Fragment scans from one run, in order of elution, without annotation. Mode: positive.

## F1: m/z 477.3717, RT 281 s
250.1772/100
251.1852/25
252.1787/22
475.2789/17
174.1329/12
347.8562/12
250.2198/11
201.2061/11
187.1561/10
260.0265/10
286.2550/9
327.9052/9
144.1047/8
350.8844/8
159.1126/8
475.3321/8
212.9127/7
303.1103/7

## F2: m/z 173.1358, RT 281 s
131.0862/100
129.0694/62
143.0867/62
141.0651/56
128.0605/32
127.1620/29
141.0225/28
105.9257/26
127.0476/25
144.0851/25
91.0570/25
115.0550/25
130.0806/25
142.0786/24
129.0339/23
54.0252/23
132.0949/22
97.9890/22

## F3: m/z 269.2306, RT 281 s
131.0858/100
173.1339/92
185.1328/59
133.1031/57
118.0761/53
129.0697/46
141.0722/43
174.1321/42
128.0589/29
159.1143/27
142.0828/26
144.0860/24
103.9805/24
155.1037/24
199.1513/24
155.8035/23
143.0866/23
171.1387/22

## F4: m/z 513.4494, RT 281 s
173.1326/100
174.1366/31
286.2521/29
185.1321/29
287.2588/21
131.0848/21
159.1128/12
269.2374/7
188.1485/6
187.1476/6
171.1149/6
130.0736/6
288.2624/5
160.1212/5
199.1534/5
143.0125/4
151.0702/4
145.1037/4

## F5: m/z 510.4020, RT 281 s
173.1322/100
286.2523/35
174.1343/22
185.1324/16
159.1158/16
131.0851/13
287.2556/9
143.0914/9
213.1619/8
199.1490/7
225.1476/7
171.1163/7
175.1376/4
173.1741/4
186.1296/4
187.1509/4
186.1371/3
373.1330/3

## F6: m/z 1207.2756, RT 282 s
286.2525/100
173.1332/55
287.2573/13
174.1342/9
187.1463/8
288.2603/7
270.2274/6
922.0149/6
185.1303/5
269.2281/5
95.0793/5
130.0397/5
159.0222/5
273.1442/4
186.1222/4
923.0037/4
133.1033/4
873.6884/4

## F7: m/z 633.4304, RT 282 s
366.1852/100
368.1818/75
350.1734/65
348.1743/58
346.1617/46
349.1766/26
351.1877/21
364.1707/20
173.1336/16
347.1667/14
365.1806/14
367.1866/14
299.1007/11
369.1989/11
253.1999/11
336.1411/10
336.1009/10
239.1806/10

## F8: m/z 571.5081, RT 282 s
173.1331/100
286.2516/94
174.1384/23
287.2584/22
187.1493/17
269.2339/12
131.0828/11
156.9509/9
199.1505/9
132.0881/8
145.1051/8
143.0788/8
270.2278/8
158.8667/7
185.1316/7
285.1176/7
569.9960/7
117.0733/7

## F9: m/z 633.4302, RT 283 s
348.1750/100
366.1847/96
368.1872/62
364.1681/42
253.1982/32
346.1601/29
350.1696/29
349.1687/20
347.1606/19
335.1436/16
367.1872/15
349.1871/15
143.0814/14
226.9485/14
235.1497/13
201.8925/13
158.1073/13
359.2357/12

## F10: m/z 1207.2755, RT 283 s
286.2516/100
173.1324/93
287.2594/33
159.1184/19
269.2267/17
284.7545/13
186.1410/13
603.3270/12
261.7880/11
287.3059/11
161.2081/11
174.1382/11
47.0633/10
283.0542/10
286.2072/10
922.0160/10
185.1302/9
383.2500/9

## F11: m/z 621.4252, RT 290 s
481.0985/100
153.0802/95
345.8839/84
586.1501/82
565.1968/77
480.1735/71
482.7982/70
324.9240/68
533.7278/63
303.0061/61
369.8375/57
424.8101/57
367.8346/54
499.1145/52
507.9887/52
272.0530/50
603.3319/50
468.8235/48

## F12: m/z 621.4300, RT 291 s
621.4229/100
427.1679/14
334.9121/12
565.2631/12
304.1331/10
263.0841/10
316.1159/9
504.3348/9
576.3804/9
553.1393/8
227.9420/8
353.0534/8
363.1696/8
417.2183/8
189.0743/8
197.9948/8
455.6869/7
573.1406/7

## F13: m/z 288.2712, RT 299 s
105.0690/100
129.0722/68
111.1188/58
131.0788/53
273.0682/51
106.0772/50
117.0732/49
84.9414/47
51.0465/45
178.1609/45
173.1282/43
107.0902/42
175.1400/42
98.0578/41
133.0986/41
187.0680/40
227.8788/39
216.0048/35

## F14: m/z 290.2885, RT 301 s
121.1036/100
91.0551/70
109.1016/63
107.0861/58
131.0868/57
227.0895/51
124.1190/48
172.1346/46
288.2108/46
137.1263/45
159.1200/45
167.9381/45
175.0901/44
259.0836/44
146.1065/43
147.1204/43
147.0800/42
105.0691/41

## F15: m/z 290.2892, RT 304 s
135.1180/100
105.0704/99
95.0867/89
107.0873/84
163.1484/76
109.1012/73
177.1612/59
111.1149/55
121.1008/44
133.1019/44
273.2553/42
191.1823/28
149.1314/27
161.1326/24
65.9882/22
103.0552/20
97.0980/19
123.1149/19

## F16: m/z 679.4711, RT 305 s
448.7172/100
453.7355/86
109.1059/77
519.7060/74
424.7985/69
314.1873/66
446.8388/65
664.0847/61
340.1709/55
607.6475/55
296.8506/53
484.1600/53
633.3972/53
247.9960/52
273.2629/52
417.2313/50
551.3490/50
228.2039/48

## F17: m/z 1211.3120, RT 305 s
290.2857/100
177.1672/27
291.2895/26
135.1208/19
1054.1980/17
147.1140/16
925.9228/16
149.1321/16
163.1448/14
218.2135/14
161.1300/14
405.1884/13
367.1828/12
273.2533/12
810.6060/12
693.8247/12
393.0850/11
1060.5857/11

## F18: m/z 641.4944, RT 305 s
372.2151/100
370.2140/66
128.9594/39
348.1832/39
351.7874/33
311.1642/31
467.8294/31
107.9676/29
237.1167/29
468.7382/29
637.9384/29
413.2761/28
415.0389/28
203.9768/28
266.9142/27
352.2028/27
353.1999/27
463.7102/27

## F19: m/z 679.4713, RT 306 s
329.1825/100
373.8603/98
527.9279/98
655.6743/90
525.3564/86
395.8401/80
400.8531/80
414.7672/80
452.9938/78
437.1772/76
503.1028/76
509.2328/67
673.7310/67
292.0930/65
422.2835/65
644.4901/65
175.9975/61
389.9423/61

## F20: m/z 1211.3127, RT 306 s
290.2850/100
291.2899/19
178.1852/18
151.1437/16
594.2693/16
149.1366/16
163.1482/15
190.1654/15
881.1231/14
934.3295/14
243.9288/13
121.1022/13
146.8703/13
189.1661/13
164.1555/13
591.0859/12
1032.7249/12
286.0966/12

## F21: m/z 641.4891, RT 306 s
641.4876/100
370.2151/82
352.2075/65
437.1913/38
355.2114/33
90.9963/31
231.8564/30
268.1740/29
250.1822/28
350.9070/28
372.2193/28
370.8608/27
271.2465/27
334.1555/27
565.9409/27
203.9540/26
229.1278/26
353.2114/25

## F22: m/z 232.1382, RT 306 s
188.0714/100
160.0803/42
79.8814/37
109.8493/31
189.0783/29
162.0991/26
202.0824/25
203.1010/24
173.0945/23
170.9982/23
136.9913/22
180.2127/22
204.1019/22
132.8923/21
115.0515/18
86.9064/16
106.0672/15
144.9949/14

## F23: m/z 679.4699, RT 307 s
433.2165/100
565.7178/54
105.9769/47
517.6068/47
543.3024/46
633.6419/46
510.1579/46
434.2170/44
192.1872/43
595.7883/43
506.2410/42
355.1772/40
417.1902/40
326.3464/38
656.6474/37
457.6607/36
505.3368/36
290.2893/35

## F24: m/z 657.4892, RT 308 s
433.2184/100
434.2176/43
175.1313/42
223.8411/33
405.6888/29
146.8725/25
157.1204/25
476.1588/24
83.0264/24
212.2017/23
226.2446/23
414.9411/23
275.0883/22
455.2072/22
296.0895/21
266.8326/21
214.1661/19
379.4181/19

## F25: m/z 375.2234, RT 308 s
201.1240/100
177.1280/97
173.1308/56
145.1061/48
175.1477/46
158.1109/45
191.1421/44
189.1251/42
133.0994/39
121.1012/35
186.1061/34
160.0906/33
315.1919/32
119.0865/30
211.1130/30
208.1305/29
135.1160/28
203.1427/28

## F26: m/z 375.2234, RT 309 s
201.1261/100
177.1297/81
191.1437/76
159.1199/69
145.1008/60
173.1320/54
130.0800/53
158.1080/44
135.0787/42
133.1004/38
171.1139/36
175.1486/36
149.0976/35
157.1033/33
315.1945/32
187.1117/32
175.0756/32
121.0993/31

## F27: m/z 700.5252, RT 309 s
290.2844/100
177.1637/85
189.1630/38
291.2852/30
273.2578/28
163.1488/11
109.1020/8
274.2592/7
178.1705/6
164.1501/5
95.0840/5
190.1684/5
434.2106/5
433.2186/5
121.1040/5
454.1288/4
135.1164/4
189.0140/4

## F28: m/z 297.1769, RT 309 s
133.1003/100
175.1495/59
191.1412/54
105.0699/42
186.0987/37
175.0820/29
133.0733/27
159.0596/27
159.1181/26
117.0753/25
121.0647/25
145.0234/25
281.1253/25
149.1005/25
174.1353/25
206.9776/24
235.0123/24
129.0609/23

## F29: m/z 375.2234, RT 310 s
191.1431/100
201.1279/81
173.1320/41
119.0849/40
177.1286/36
95.0487/34
269.1913/28
175.1480/27
131.0814/26
145.1032/25
133.1002/24
159.0792/24
135.0808/23
213.1263/23
161.0966/21
199.1146/21
151.0732/20
159.1153/20

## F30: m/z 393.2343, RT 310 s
191.1428/100
219.1381/74
133.1019/59
119.0851/41
173.1324/39
201.1276/27
209.1534/26
175.1464/19
107.0859/16
147.1173/14
192.1438/13
135.1197/12
159.1164/12
297.1730/12
163.1473/10
251.1635/10
255.1595/9
158.1091/9

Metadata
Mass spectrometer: maXis
Run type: standard
Extract: methanol
Dose: 10 µM
Dataset: NIH Pharmacologically Active Library
